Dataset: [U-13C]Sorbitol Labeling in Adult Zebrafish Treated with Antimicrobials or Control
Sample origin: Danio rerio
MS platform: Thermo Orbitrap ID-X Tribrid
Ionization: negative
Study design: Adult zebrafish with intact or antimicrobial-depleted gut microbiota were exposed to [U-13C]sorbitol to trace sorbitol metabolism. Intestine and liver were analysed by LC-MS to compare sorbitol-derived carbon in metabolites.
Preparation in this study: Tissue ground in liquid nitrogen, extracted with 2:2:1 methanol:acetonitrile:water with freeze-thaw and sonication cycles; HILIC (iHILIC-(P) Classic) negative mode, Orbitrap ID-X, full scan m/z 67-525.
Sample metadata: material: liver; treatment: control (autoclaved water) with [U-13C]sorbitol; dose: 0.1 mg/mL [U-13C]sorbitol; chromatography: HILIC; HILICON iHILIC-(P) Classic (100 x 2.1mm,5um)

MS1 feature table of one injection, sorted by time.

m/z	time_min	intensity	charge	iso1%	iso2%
132.049	6.77	4.5e3	-	-	-
98.025	6.77	4.0e3	-	-	-
165.036	6.77	3.5e3	-	-	-
115.040	6.77	3.2e3	-	-	-
222.135	6.78	5.9e4	-	-	-
129.056	6.78	6.5e3	-	-	-
105.019	6.78	3.8e3	-	-	-
156.998	6.78	3.1e3	-	-	-
120.039	6.79	1.4e4	-	-	-
236.059	6.79	7.0e3	1	15	-
181.071	6.79	5.1e3	-	-	-
166.037	6.79	3.8e3	-	-	-
127.001	6.79	3.5e3	-	-	-
94.981	6.81	3.7e4	-	-	-
256.237	6.81	3.0e3	-	-	-
113.989	6.82	3.6e3	-	-	-
159.066	6.82	3.0e3	-	-	-
114.936	6.83	2.2e4	-	-	-
116.929	6.83	3.2e3	-	-	-
173.423	6.83	3.2e3	-	-	-
78.919	6.83	3.1e3	-	-	-
121.031	6.84	5.8e3	-	-	-
122.024	6.84	2.9e3	-	-	-
151.043	6.85	3.7e3	-	-	-
124.040	6.85	3.4e3	-	-	-
223.020	6.85	3.0e3	-	-	-
133.039	6.87	2.9e3	-	-	-
201.025	6.89	8.0e3	-	-	-
252.073	6.89	5.4e3	-	-	-
217.003	6.90	4.3e4	-	-	-
123.902	6.91	1.0e5	1	1	-
141.020	6.91	1.2e4	-	-	-
146.969	6.91	3.6e3	-	-	-
141.022	6.93	3.3e3	-	-	-
87.045	6.97	5.0e4	1	3	-
127.051	6.98	1.5e4	-	-	-
134.865	6.98	7.2e3	-	-	-
161.045	7.00	1.0e4	-	-	-
136.863	7.00	3.2e3	-	-	-
99.009	7.00	2.9e3	-	-	-
119.037	7.01	1.6e4	-	-	-
119.947	7.02	3.3e4	-	-	-
112.052	7.02	9.2e3	-	-	-
258.982	7.02	2.9e3	-	-	-
134.895	7.03	6.6e4	-	-	-
96.970	7.03	2.0e4	-	-	-
209.949	7.03	5.5e3	-	-	-
243.011	7.03	3.9e3	-	-	-
243.057	7.03	3.6e3	-	-	-
151.043	7.03	3.3e3	-	-	-
121.944	7.04	5.5e3	-	-	-
270.104	7.04	5.3e3	1	13	-
101.061	7.04	3.1e3	-	-	-
141.014	7.04	3.0e3	-	-	-
103.004	7.05	7.3e3	-	-	-
157.125	7.05	4.8e3	1	15	-
201.027	7.05	3.5e3	-	-	-
88.041	7.05	2.9e3	-	-	-
113.025	7.06	9.4e4	-	-	-
173.423	7.06	3.1e3	-	-	-
121.031	7.06	3.0e3	-	-	-
116.929	7.06	2.9e3	-	-	-
218.035	7.08	5.8e3	-	-	-
156.992	7.08	3.7e3	-	-	-
179.060	7.09	1.1e4	-	-	-
217.035	7.09	9.5e3	-	-	-
119.037	7.09	8.7e3	-	-	-
96.971	7.09	3.4e3	-	-	-
215.044	7.10	4.4e3	-	-	-
71.014	7.11	1.0e5	-	-	-
130.088	7.11	7.4e3	-	-	-
211.030	7.11	4.8e3	-	-	-
180.067	7.12	9.2e4	1	2	1
211.028	7.12	8.2e3	-	-	-
181.060	7.12	6.6e3	1	19	-
149.047	7.12	4.9e3	-	-	-
181.070	7.12	4.0e3	-	-	-
125.025	7.12	3.0e3	-	-	-
225.061	7.12	2.9e3	-	-	-
179.060	7.13	1.0e4	-	-	-
321.080	7.13	4.5e3	-	-	-
215.027	7.14	1.6e4	-	-	-
116.972	7.14	7.3e3	-	-	-
215.025	7.14	5.2e3	-	-	-
215.023	7.14	4.4e3	-	-	-
179.050	7.14	3.5e3	-	-	-
360.131	7.14	3.1e3	-	-	-
217.024	7.15	5.4e3	-	-	-
120.039	7.15	4.4e3	-	-	-
85.030	7.15	4.0e3	-	-	-
180.060	7.16	7.1e4	1	4	-
87.009	7.16	4.0e4	-	-	-
179.061	7.16	1.2e4	-	-	-
359.120	7.16	1.1e4	1	13	-
217.036	7.16	8.4e3	-	-	-
162.984	7.16	7.6e3	-	-	-
95.014	7.16	4.8e3	-	-	-
152.884	7.16	3.9e3	-	-	-
102.056	7.17	8.1e4	-	-	-
215.028	7.17	1.6e4	-	-	-
162.049	7.17	7.4e3	1	18	-
125.024	7.17	6.4e3	-	-	-
219.034	7.17	4.4e3	-	-	-
283.267	7.17	3.2e3	-	-	-
162.050	7.17	3.0e3	-	-	-
215.038	7.18	1.8e4	-	-	-
179.061	7.18	1.1e4	-	-	-
255.235	7.18	7.9e3	-	-	-
219.036	7.18	3.0e3	-	-	-
90.028	7.19	4.7e3	-	-	-
103.041	7.19	4.1e3	-	-	-
136.864	7.19	3.4e3	-	-	-
239.085	7.19	2.9e3	-	-	-
215.039	7.21	2.0e4	-	-	-
179.062	7.21	1.2e4	-	-	-
217.037	7.21	1.0e4	-	-	-
127.898	7.21	3.8e3	-	-	-
240.083	7.22	8.5e3	-	-	-
214.065	7.22	5.4e3	-	-	-
218.035	7.23	1.0e4	-	-	-
131.039	7.23	4.3e3	-	-	-
115.051	7.24	3.6e3	-	-	-
125.900	7.25	7.1e4	-	-	-
116.935	7.26	5.0e3	-	-	-
105.019	7.26	2.9e3	-	-	-
174.958	7.28	6.6e3	-	-	-
112.052	7.28	6.3e3	-	-	-
113.000	7.29	4.7e3	-	-	-
146.966	7.29	4.1e3	-	-	-
215.025	7.29	4.0e3	-	-	-
248.975	7.29	3.9e3	-	-	-
136.893	7.29	3.7e3	-	-	-
120.038	7.30	9.0e3	-	-	-
88.041	7.31	1.0e5	1	1	-
94.981	7.31	3.2e3	-	-	-
68.996	7.32	1.9e4	-	-	-
134.866	7.32	9.5e3	-	-	-
254.015	7.32	3.2e3	-	-	-
149.047	7.33	3.1e3	-	-	-
144.870	7.33	3.1e3	-	-	-
99.020	7.34	3.4e3	-	-	-
87.046	7.35	5.0e3	-	-	-
115.041	7.35	3.4e3	-	-	-
94.925	7.36	4.5e4	-	-	-
217.035	7.36	9.4e3	-	-	-
175.072	7.37	5.5e3	-	-	-
121.944	7.37	3.4e3	-	-	-
272.991	7.38	3.3e3	-	-	-
132.868	7.39	1.8e4	-	-	-
136.863	7.39	3.9e3	-	-	-
116.072	7.39	3.3e3	-	-	-
197.809	7.40	6.7e3	-	-	-
150.887	7.40	3.9e3	-	-	-
156.998	7.40	3.1e3	-	-	-
195.812	7.41	5.9e3	-	-	-
170.833	7.42	3.5e3	-	-	-
92.928	7.43	7.7e4	-	-	-
146.867	7.43	3.2e3	-	-	-
136.863	7.44	4.2e3	-	-	-
128.036	7.45	3.1e3	-	-	-
116.935	7.45	3.1e3	-	-	-
147.030	7.46	5.4e3	-	-	-
217.024	7.46	4.2e3	-	-	-
169.835	7.46	3.5e3	-	-	-
228.993	7.47	9.0e3	-	-	-
215.024	7.47	4.5e3	-	-	-
75.009	7.47	4.4e3	-	-	-
106.041	7.47	4.1e3	-	-	-
213.017	7.47	3.3e3	-	-	-
99.009	7.47	3.0e3	-	-	-
116.973	7.48	4.2e3	-	-	-
119.948	7.48	3.4e3	-	-	-
129.019	7.48	3.3e3	-	-	-
208.986	7.48	3.0e3	-	-	-
226.997	7.50	3.9e4	1	5	-
136.892	7.50	3.0e4	-	-	-
173.009	7.50	1.0e4	1	8	-
98.967	7.50	9.8e3	-	-	-
217.038	7.50	7.3e3	-	-	-
167.836	7.50	4.8e3	-	-	-
195.811	7.51	1.1e4	-	-	-
199.805	7.51	8.3e3	-	-	-
160.842	7.51	7.3e3	-	-	-
135.895	7.51	7.3e3	-	-	-
162.840	7.51	3.0e3	-	-	-
217.035	7.52	7.8e3	-	-	-
199.807	7.52	4.2e3	-	-	-
283.266	7.52	4.1e3	-	-	-
129.056	7.52	3.1e3	-	-	-
209.949	7.52	3.1e3	-	-	-
130.957	7.52	2.9e3	-	-	-
143.071	7.53	4.7e3	-	-	-
310.097	7.53	4.5e3	-	-	-
186.088	7.53	3.8e3	-	-	-
156.992	7.53	3.0e3	-	-	-
182.930	7.53	2.9e3	-	-	-
215.040	7.54	1.7e4	-	-	-
215.044	7.54	4.1e3	-	-	-
153.868	7.54	3.6e3	-	-	-
96.970	7.55	6.9e4	-	-	-
